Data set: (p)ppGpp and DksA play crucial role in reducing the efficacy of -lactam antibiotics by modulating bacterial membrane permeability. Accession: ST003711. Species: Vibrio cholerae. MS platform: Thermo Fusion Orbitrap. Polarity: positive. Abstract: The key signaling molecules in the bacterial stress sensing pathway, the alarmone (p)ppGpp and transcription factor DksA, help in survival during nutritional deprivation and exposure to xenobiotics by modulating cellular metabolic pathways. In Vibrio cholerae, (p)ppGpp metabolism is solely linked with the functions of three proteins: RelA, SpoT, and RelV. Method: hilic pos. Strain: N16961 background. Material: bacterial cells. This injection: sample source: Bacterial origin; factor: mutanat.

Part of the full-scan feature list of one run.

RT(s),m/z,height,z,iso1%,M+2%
146,706.5023,1.1e4,-,-,-
146,636.4600,1.1e4,-,-,-
146,216.1595,1.1e4,-,-,-
146,258.1085,9.6e3,-,-,-
146,744.5532,7.8e3,-,-,-
146,716.4346,7.2e3,-,-,-
146,398.1308,5.3e3,-,-,-
147,756.9227,6.2e4,-,-,-
147,662.4757,6.0e4,1,33,-
147,752.9285,5.8e4,-,-,-
147,721.5021,4.3e4,1,37,-
147,575.5033,4.3e4,-,-,-
147,302.3054,3.9e4,-,-,-
147,758.9199,3.9e4,-,-,-
147,785.4729,3.4e4,-,-,-
147,512.5039,3.3e4,-,-,-
147,453.1674,3.1e4,-,-,-
147,773.8580,3.0e4,-,-,-
147,728.4629,3.0e4,1,39,-
147,750.9315,3.0e4,-,-,-
147,702.4472,2.8e4,1,37,-
147,330.3367,2.7e4,-,-,-
147,523.4722,2.5e4,-,-,-
147,384.7722,2.4e4,-,-,-
147,779.8494,2.3e4,-,-,-
147,360.2017,2.3e4,-,-,-
147,540.5350,2.2e4,-,-,-
147,327.1068,1.9e4,-,-,-
147,760.9170,1.8e4,-,-,-
147,453.3435,1.6e4,-,-,-
147,754.4783,1.4e4,-,-,-
147,726.4472,1.4e4,-,-,-
147,261.0371,1.4e4,-,-,-
147,736.9543,1.3e4,-,-,-
147,246.2427,1.2e4,-,-,-
147,759.8810,1.1e4,-,-,-
147,761.8784,1.1e4,-,-,-
147,297.2173,8.4e3,-,-,-
147,356.3525,7.2e3,-,-,-
149,775.8551,4.2e4,-,-,-
149,777.8523,3.6e4,-,-,-
149,365.0688,3.1e4,-,-,-
149,522.5973,2.5e4,1,37,-
149,314.3417,2.1e4,-,-,-
149,679.5115,1.8e4,-,-,-
149,771.8606,1.7e4,-,-,-
149,469.3386,1.4e4,-,-,-
149,782.8079,1.3e4,-,-,-
149,757.8841,1.2e4,-,-,-
149,740.4030,1.2e4,-,-,-
149,371.2655,1.1e4,-,-,-
149,282.1197,1.1e4,-,-,-
149,802.7760,1.1e4,-,-,-
149,781.8462,1.1e4,-,-,-
149,384.1628,9.5e3,-,-,-
149,494.5660,9.3e3,-,-,-
149,116.0707,5.9e3,-,-,-
151,272.1003,4.5e4,-,-,-
151,798.7817,3.3e4,-,-,-
151,796.7845,3.1e4,-,-,-
151,218.1751,3.0e4,-,-,-
151,794.7874,2.7e4,-,-,-
151,819.7111,2.5e4,-,-,-
151,815.7168,2.1e4,-,-,-
151,836.6463,1.5e4,-,-,-
151,842.6379,1.5e4,-,-,-
151,439.9955,1.3e4,-,-,-
151,813.7196,1.2e4,-,-,-
151,820.6721,1.1e4,-,-,-
151,312.3261,9.7e3,-,-,-
151,119.0353,8.9e3,-,-,-
151,763.8753,6.8e3,-,-,-
151,137.0591,6.4e3,-,-,-
151,513.9280,5.8e3,-,-,-
153,182.1037,3.4e4,-,-,-
153,272.1857,2.6e4,-,-,-
153,244.2635,1.9e4,-,-,-
153,821.7083,1.8e4,-,-,-
153,350.3266,1.8e4,-,-,-
153,801.7399,1.5e4,-,-,-
153,780.8102,1.5e4,-,-,-
153,792.7904,1.4e4,-,-,-
153,173.0921,1.0e4,-,-,-
153,778.8133,9.9e3,-,-,-
153,402.0214,9.4e3,-,-,-
153,805.7345,8.3e3,-,-,-
153,325.1018,8.2e3,-,-,-
153,154.0724,6.8e3,-,-,-
153,151.0965,5.2e3,-,-,-
153,827.6248,4.8e3,-,-,-
155,138.0429,6.5e4,-,-,-
155,195.0989,4.7e4,-,-,-
155,212.9575,4.0e4,-,-,-
155,817.7139,2.4e4,-,-,-
155,295.0663,2.4e4,-,-,-
155,302.2075,2.3e4,-,-,-
155,800.7788,1.9e4,-,-,-
155,803.7372,1.3e4,-,-,-
155,826.6637,9.7e3,-,-,-
155,844.6346,7.7e3,-,-,-
155,868.5222,7.7e3,-,-,-
155,110.0350,7.5e3,-,-,-
155,382.8227,6.8e3,-,-,-
155,585.8634,6.6e3,-,-,-
155,195.1227,6.6e3,-,-,-
155,200.0230,5.7e3,-,-,-
155,806.6949,5.0e3,-,-,-
155,569.8892,4.9e3,-,-,-
155,146.0812,4.5e3,-,-,-
156,170.0924,6.0e4,-,-,-
156,222.9769,2.2e4,-,-,-
156,316.3091,1.8e4,2,50,-
156,215.1390,1.7e4,-,-,-
156,196.9836,1.6e4,-,-,-
156,799.7428,1.3e4,-,-,-
156,114.0663,1.3e4,-,-,-
156,342.2389,1.1e4,-,-,-
156,290.2327,1.1e4,-,-,-
156,248.7815,9.6e3,-,-,-
156,247.1652,8.4e3,-,-,-
156,587.8607,8.2e3,-,-,-
156,137.0288,5.3e3,-,-,-
156,383.1324,5.1e3,-,-,-
156,75.0999,4.8e3,-,-,-
156,499.3381,4.8e3,-,-,-
156,115.0755,4.5e3,-,-,-
158,311.0402,5.1e4,1,13,-
158,140.0019,5.1e4,-,-,-
158,181.0285,4.5e4,-,-,-
158,404.1427,4.0e4,1,18,-
158,234.9172,2.0e4,-,-,-
158,276.0690,1.5e4,-,-,-
158,158.0125,1.5e4,-,-,-
158,500.1041,9.9e3,-,-,-
158,398.7967,8.0e3,-,-,-
158,511.9307,6.9e3,-,-,-
158,797.7456,6.5e3,-,-,-
158,589.8577,5.6e3,-,-,-
158,218.1540,4.6e3,-,-,-
160,166.9508,4.3e4,-,-,-
160,437.9981,3.0e4,1,15,-
160,175.9987,2.1e4,-,-,-
160,366.0636,1.8e4,-,-,-
160,184.0638,1.8e4,-,-,-
160,188.0917,1.3e4,-,-,-
160,111.0554,1.1e4,-,-,-
160,258.1700,1.1e4,-,-,-
160,356.9654,8.4e3,-,-,-
160,477.9515,8.2e3,-,-,-
160,334.3034,7.9e3,-,-,-
160,170.8544,7.4e3,-,-,-
160,187.1078,7.3e3,-,-,-
160,380.8256,6.4e3,-,-,-
160,314.2175,5.6e3,-,-,-
162,331.1249,5.2e4,-,-,-
162,222.0197,1.2e4,-,-,-
162,310.2225,9.3e3,-,-,-
162,320.2949,8.4e3,-,-,-
162,834.6491,7.8e3,-,-,-
162,661.7927,6.2e3,-,-,-
162,362.9743,5.3e3,-,-,-
163,270.3156,3.1e4,-,-,-
163,293.1910,1.9e4,-,-,-
163,165.0509,1.5e4,-,-,-
163,422.0241,1.1e4,-,-,-
163,306.2639,6.4e3,-,-,-
163,719.7515,4.6e3,-,-,-
165,327.0936,5.5e4,-,-,-
165,365.0496,2.9e4,-,-,-
165,348.0916,2.5e4,-,-,-
165,269.1014,2.2e4,-,-,-
165,332.2181,1.8e4,-,-,-
165,475.9540,1.4e4,-,-,-
165,396.8011,1.1e4,-,-,-
165,266.0884,9.8e3,-,-,-
165,841.6017,9.2e3,-,-,-
165,304.7427,7.9e3,-,-,-
165,116.0166,6.5e3,-,-,-
165,394.3470,4.7e3,-,-,-
167,307.0184,2.2e4,-,-,-
167,244.7869,1.9e4,-,-,-
167,792.5956,1.6e4,-,-,-
167,188.8252,1.4e4,-,-,-
167,204.0282,1.3e4,-,-,-
167,845.5959,1.2e4,-,-,-
167,392.6521,1.2e4,-,-,-
167,546.5093,1.1e4,-,-,-
167,164.0567,1.1e4,-,-,-
167,880.5022,1.1e4,-,-,-
167,884.4963,1.0e4,-,-,-
167,878.5050,9.9e3,-,-,-
167,235.1190,9.2e3,-,-,-
167,903.4286,9.1e3,-,-,-
167,466.5847,8.3e3,-,-,-
167,403.2553,7.2e3,-,-,-
167,864.6991,7.2e3,-,-,-
167,818.6749,6.7e3,-,-,-
167,99.0806,5.8e3,-,-,-
167,309.2467,5.2e3,-,-,-
167,273.8031,5.1e3,-,-,-
